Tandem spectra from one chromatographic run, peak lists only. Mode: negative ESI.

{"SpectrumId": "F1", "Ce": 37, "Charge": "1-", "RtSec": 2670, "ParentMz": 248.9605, "ms2": {"56.0148": 9,"75.8737": 8,"100.1343": 9,"103.0048": 9,"111.0877": 10,"112.9859": 100,"154.0725": 9,"234.1919": 10,"234.8970": 9}}

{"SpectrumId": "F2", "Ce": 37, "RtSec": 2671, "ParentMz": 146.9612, "ms2": {"56.5366": 76,"67.0348": 73,"73.0633": 100,"86.6433": 85,"120.3510": 92,"136.6151": 84}}

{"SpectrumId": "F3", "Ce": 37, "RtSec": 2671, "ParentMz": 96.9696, "ms2": {"78.9592": 100,"88.8316": 11}}

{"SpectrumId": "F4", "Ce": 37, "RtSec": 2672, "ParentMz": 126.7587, "ms2": {"126.9051": 100}}

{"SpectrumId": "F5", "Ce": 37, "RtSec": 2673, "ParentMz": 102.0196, "ms2": {"72.5007": 100,"91.3139": 81,"97.9039": 82}}

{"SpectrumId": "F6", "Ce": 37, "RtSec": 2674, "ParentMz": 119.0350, "ms2": {"65.3853": 63,"72.9931": 88,"111.6188": 61,"111.6277": 65,"119.0358": 100}}

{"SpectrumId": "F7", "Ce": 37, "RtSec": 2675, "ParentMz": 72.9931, "ms2": {"71.2635": 74,"72.9930": 100}}

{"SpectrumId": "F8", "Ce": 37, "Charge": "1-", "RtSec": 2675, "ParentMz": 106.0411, "ms2": {"106.0413": 100}}

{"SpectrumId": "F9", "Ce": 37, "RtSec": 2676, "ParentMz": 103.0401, "ms2": {"68.6955": 17,"70.1314": 17,"71.2128": 100,"82.7654": 18,"87.1830": 18,"96.4888": 19,"103.0408": 26}}

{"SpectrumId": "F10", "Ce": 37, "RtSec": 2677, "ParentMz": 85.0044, "ms2": {"65.8671": 5,"80.5548": 5,"85.0044": 100}}

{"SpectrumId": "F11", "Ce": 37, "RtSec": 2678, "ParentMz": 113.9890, "ms2": {"52.0984": 72,"62.3119": 72,"72.8056": 100,"91.9209": 75,"101.3193": 79}}

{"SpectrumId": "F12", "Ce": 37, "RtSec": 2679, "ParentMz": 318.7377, "ms2": {"51.2587": 4,"65.3367": 4,"67.6503": 4,"72.4889": 6,"83.7182": 4,"126.9052": 24,"144.3385": 4,"155.6186": 4,"185.5581": 5,"318.7378": 100}}

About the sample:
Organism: Mus musculus
Instrument: Thermo Q Exactive Plus Orbitrap
Study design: Primary hepatocytes from GLS2 knockout and wild-type mice were compared after a glutamine-free period and 60 min of glutamine resupply. The aim was to find metabolite features altered by GLS2 loss and to test a retention time prediction model for identifying them.
Genotype: GLS2 knockout
Treatment: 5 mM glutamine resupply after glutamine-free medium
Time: 60 min after glutamine
Material: primary hepatocytes
Sample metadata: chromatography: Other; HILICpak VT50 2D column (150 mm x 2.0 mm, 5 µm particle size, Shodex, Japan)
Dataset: GLS2KO vs WT mouse hepatocytes
Accession: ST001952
